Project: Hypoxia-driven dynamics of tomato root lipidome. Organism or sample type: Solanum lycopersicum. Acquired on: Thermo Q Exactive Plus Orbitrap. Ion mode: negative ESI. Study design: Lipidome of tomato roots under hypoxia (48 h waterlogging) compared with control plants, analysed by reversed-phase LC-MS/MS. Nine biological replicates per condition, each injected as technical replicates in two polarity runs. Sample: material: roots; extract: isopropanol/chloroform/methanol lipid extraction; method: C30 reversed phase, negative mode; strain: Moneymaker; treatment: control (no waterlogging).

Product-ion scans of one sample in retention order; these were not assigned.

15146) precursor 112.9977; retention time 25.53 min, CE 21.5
M/Z;Abund
68.9942;100

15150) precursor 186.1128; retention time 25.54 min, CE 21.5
M/Z;Abund
125.0959;66
127.8875;3
139.8882;5
142.8971;12
158.8919;15
186.1127;100

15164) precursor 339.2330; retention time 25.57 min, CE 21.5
M/Z;Abund
163.1115;4
339.2330;100

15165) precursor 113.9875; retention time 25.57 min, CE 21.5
M/Z;Abund
59.0487;5
68.9943;100
69.9976;83
70.0881;10
97.9297;6
113.9876;16

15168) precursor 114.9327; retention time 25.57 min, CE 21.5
M/Z;Abund
59.0122;4
68.9942;64
71.0121;4
97.9299;10
99.9243;60
114.9328;100

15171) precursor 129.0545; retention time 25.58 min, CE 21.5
M/Z;Abund
63.0951;12
80.0982;13
85.0280;100
99.9243;20
101.0229;40
129.0543;44

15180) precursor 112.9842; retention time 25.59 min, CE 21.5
M/Z;Abund
68.9942;100
112.9842;9

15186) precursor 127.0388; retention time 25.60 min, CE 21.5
M/Z;Abund
66.9981;18
83.0487;100
127.0387;61

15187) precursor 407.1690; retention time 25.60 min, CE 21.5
M/Z;Abund
93.8889;5
104.0618;5
112.9842;100

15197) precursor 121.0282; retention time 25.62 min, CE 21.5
M/Z;Abund
94.0283;6
108.9417;2
121.0282;100

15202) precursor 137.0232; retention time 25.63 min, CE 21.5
M/Z;Abund
66.0936;8
93.0331;100
94.0284;15
108.0202;18
137.0231;100

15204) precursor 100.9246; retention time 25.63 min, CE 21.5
M/Z;Abund
58.9873;3
69.0871;2
98.9838;2
100.9246;100

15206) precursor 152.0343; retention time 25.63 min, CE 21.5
M/Z;Abund
70.8857;18
88.0065;4
91.9299;9
92.9275;5
108.0445;7
120.8954;6
152.0342;100

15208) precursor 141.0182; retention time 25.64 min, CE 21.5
M/Z;Abund
101.9470;30
139.1147;32
141.0182;100

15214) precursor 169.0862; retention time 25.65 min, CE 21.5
M/Z;Abund
71.0488;7
97.0643;8
123.0805;4
125.0592;8
125.0959;100
169.0861;44

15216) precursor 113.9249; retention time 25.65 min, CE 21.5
M/Z;Abund
57.0330;3
59.0487;4
68.9943;100
69.9976;85
70.0335;15
97.9300;6
113.9249;38

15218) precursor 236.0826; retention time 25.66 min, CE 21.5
M/Z;Abund
59.9750;8
90.9216;8
91.9300;19
103.9188;31
107.9248;8
145.9294;9
174.0086;32
176.0243;90
178.0400;100
190.9263;10
203.9401;18
204.9396;21
236.0832;23

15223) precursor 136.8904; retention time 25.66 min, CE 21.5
M/Z;Abund
66.0639;2
93.0331;21
109.0276;2
136.8905;100

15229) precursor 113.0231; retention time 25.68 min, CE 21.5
M/Z;Abund
68.9943;100

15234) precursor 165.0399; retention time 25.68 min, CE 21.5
M/Z;Abund
65.9419;4
81.0462;4
101.8547;4
121.0282;35
121.0645;8
149.0084;100
165.0399;76

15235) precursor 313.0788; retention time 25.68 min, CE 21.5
M/Z;Abund
75.0072;100
91.0206;91
255.2333;14
297.0463;5

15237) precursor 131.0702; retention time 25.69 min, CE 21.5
M/Z;Abund
50.9933;8
59.0124;9
85.0644;37
87.0437;100
99.9244;21
113.9247;49
124.9422;8
131.0701;81

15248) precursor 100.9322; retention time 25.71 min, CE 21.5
M/Z;Abund
51.9428;1
100.9321;100

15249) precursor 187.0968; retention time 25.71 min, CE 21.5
M/Z;Abund
59.0121;2
99.9244;2
125.0596;1
125.0959;47
126.0993;4
142.8972;5
143.0703;2
143.1063;2
143.8979;8
158.8922;8
159.8927;11
169.0862;2
187.0969;100

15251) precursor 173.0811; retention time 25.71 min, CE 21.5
M/Z;Abund
59.0123;5
70.9358;8
111.0437;2
111.0802;64
115.9192;3
116.9270;2
127.1115;3
129.0545;5
129.0907;6
155.0697;3
163.8844;2
173.0810;100

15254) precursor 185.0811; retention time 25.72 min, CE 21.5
M/Z;Abund
59.0125;5
113.0593;6
113.0955;9
123.0596;5
123.0801;11
125.0956;29
134.9736;6
140.8987;55
141.0547;5
141.0909;100
156.8937;77
185.0810;76

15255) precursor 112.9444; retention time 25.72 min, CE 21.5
M/Z;Abund
68.9942;100

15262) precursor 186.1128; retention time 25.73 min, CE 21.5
M/Z;Abund
125.0959;59
139.8885;2
142.0946;2
142.1224;2
142.8968;8
158.8922;10
169.0864;3
186.1127;100

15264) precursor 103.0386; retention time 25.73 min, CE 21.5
M/Z;Abund
57.0030;7
57.0331;100
59.0486;26
100.9248;13
103.0385;28

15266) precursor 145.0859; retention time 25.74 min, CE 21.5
M/Z;Abund
83.0488;17
99.0802;11
99.9242;6
100.9321;42
101.0593;15
101.9324;4
115.9193;100
116.9194;12
116.9273;4
145.0860;13

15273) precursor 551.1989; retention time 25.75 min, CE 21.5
M/Z;Abund
68.9941;11
112.9843;100
219.1958;6
390.4149;3

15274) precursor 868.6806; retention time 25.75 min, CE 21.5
M/Z;Abund
71.0801;5
71.0845;7
71.0878;3
279.2330;100
396.0788;3
409.4043;25
606.4541;4
868.6804;65

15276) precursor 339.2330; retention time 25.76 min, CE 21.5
M/Z;Abund
163.1115;4
339.2329;100

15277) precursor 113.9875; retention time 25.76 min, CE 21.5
M/Z;Abund
59.0485;3
68.9942;100
69.9976;100
70.0880;11
97.9296;5
113.9876;16

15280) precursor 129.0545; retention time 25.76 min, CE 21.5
M/Z;Abund
85.0279;100
99.9242;16
101.0229;45
129.0543;26

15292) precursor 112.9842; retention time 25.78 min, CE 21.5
M/Z;Abund
68.9942;100
112.9842;9

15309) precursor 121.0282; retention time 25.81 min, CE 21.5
M/Z;Abund
62.8926;2
67.0657;2
67.9725;2
74.0492;2
94.0284;6
121.0282;100

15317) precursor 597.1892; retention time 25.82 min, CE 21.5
M/Z;Abund
55.0223;3
71.0755;8
71.0796;6
100.9323;19
112.9843;14
115.9193;46
158.9745;100
167.8540;3
240.2085;4
568.6392;4

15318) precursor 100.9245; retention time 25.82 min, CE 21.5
M/Z;Abund
52.9390;2
63.9584;3
100.9246;100

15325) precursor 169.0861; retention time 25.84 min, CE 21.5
M/Z;Abund
70.0791;21
71.0486;10
97.0642;5
123.0802;3
125.0594;8
125.0958;100
126.0989;4
134.8643;6
169.0859;39

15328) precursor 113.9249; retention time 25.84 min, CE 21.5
M/Z;Abund
59.0486;4
68.9942;100
69.9976;92
97.9301;7
113.9249;45

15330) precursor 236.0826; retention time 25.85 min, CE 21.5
M/Z;Abund
87.9239;11
91.9298;23
103.9188;25
105.9341;7
107.9251;9
112.9842;7
135.9925;7
145.9303;13
146.9380;9
174.0089;27
176.0245;77
178.0398;100
194.0339;6
203.8647;10
203.9010;6
203.9411;31
204.9398;17
236.0828;30

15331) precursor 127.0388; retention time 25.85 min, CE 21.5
M/Z;Abund
80.1049;15
83.0489;100
118.9927;16
127.0389;65

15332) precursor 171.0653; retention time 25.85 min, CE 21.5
M/Z;Abund
76.9564;7
104.0891;6
109.0644;13
111.0800;13
112.9841;16
113.8607;7
127.0752;100
127.1118;20
136.8612;6
171.0650;48

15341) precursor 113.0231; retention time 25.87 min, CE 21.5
M/Z;Abund
68.9942;100

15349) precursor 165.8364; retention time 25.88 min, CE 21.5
M/Z;Abund
50.9805;2
112.0826;2
122.0598;4
139.8691;2
165.8364;100

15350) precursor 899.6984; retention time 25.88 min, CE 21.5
M/Z;Abund
143.8352;83
158.9745;100
200.0536;85
397.1904;83
575.6588;81

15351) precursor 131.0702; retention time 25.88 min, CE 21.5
M/Z;Abund
55.0034;7
59.0122;14
69.0331;9
69.9969;9
85.0644;33
87.0437;100
99.9244;26
113.0230;17
113.9249;57
131.0702;78

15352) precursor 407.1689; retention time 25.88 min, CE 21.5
M/Z;Abund
68.9941;6
112.9842;100
203.7903;4
274.9571;4
351.9229;4

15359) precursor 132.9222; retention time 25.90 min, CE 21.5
M/Z;Abund
71.0748;5
100.9320;6
115.9194;100
116.9195;4
132.9222;18

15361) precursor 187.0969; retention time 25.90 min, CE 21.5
M/Z;Abund
57.9740;2
99.9242;2
115.9191;2
125.0597;2
125.0958;47
126.0992;3
142.8970;10
143.1065;1
143.8978;10
158.8920;16
159.8927;20
169.0862;1
187.0968;100

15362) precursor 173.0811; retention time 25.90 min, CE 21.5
M/Z;Abund
59.0122;4
111.0802;56
112.0837;3
116.9270;2
127.1119;3
129.0540;3
129.0908;4
129.8780;27
145.0341;3
155.8872;2
156.8938;2
173.0810;100

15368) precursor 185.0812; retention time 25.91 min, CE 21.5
M/Z;Abund
59.0124;3
97.0642;7
106.9065;3
113.0961;5
122.9247;3
123.0803;5
125.0960;12
127.8879;7
134.9345;4
138.8896;15
139.8883;12
140.8672;6
140.8987;71
141.0540;5
141.0909;60
141.9039;9
156.8938;100
185.0813;43

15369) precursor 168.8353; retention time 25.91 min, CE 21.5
M/Z;Abund
71.0486;11
97.0643;7
123.0804;4
125.0595;8
125.0958;100
134.8637;3
168.8352;51

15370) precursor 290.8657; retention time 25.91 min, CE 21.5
M/Z;Abund
71.0800;6
71.0841;10
112.9844;7
164.8883;12
181.9616;3
212.1565;3
258.8757;100

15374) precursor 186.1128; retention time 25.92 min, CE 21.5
M/Z;Abund
57.9741;2
125.0958;65
127.8882;3
139.8882;5
141.9041;3
142.8970;10
143.0701;2
158.8919;18
186.1126;100

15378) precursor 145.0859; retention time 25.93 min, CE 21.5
M/Z;Abund
71.0233;4
71.0276;5
83.0487;16
99.0803;8
99.9243;3
100.9321;37
101.0592;15
115.9194;100
116.9196;10
116.9267;3
145.0862;10

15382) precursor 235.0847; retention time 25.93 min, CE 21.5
M/Z;Abund
87.9236;13
90.9320;56
102.9322;24
103.9188;41
106.9270;33
128.9845;36
145.0158;100
146.9589;71
173.0118;19
202.9395;40
203.9403;20

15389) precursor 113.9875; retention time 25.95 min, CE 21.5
M/Z;Abund
59.0487;3
68.9942;100
69.9976;80
70.0884;12
97.9298;5
113.9876;16

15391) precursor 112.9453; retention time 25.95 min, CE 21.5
M/Z;Abund
68.9942;100
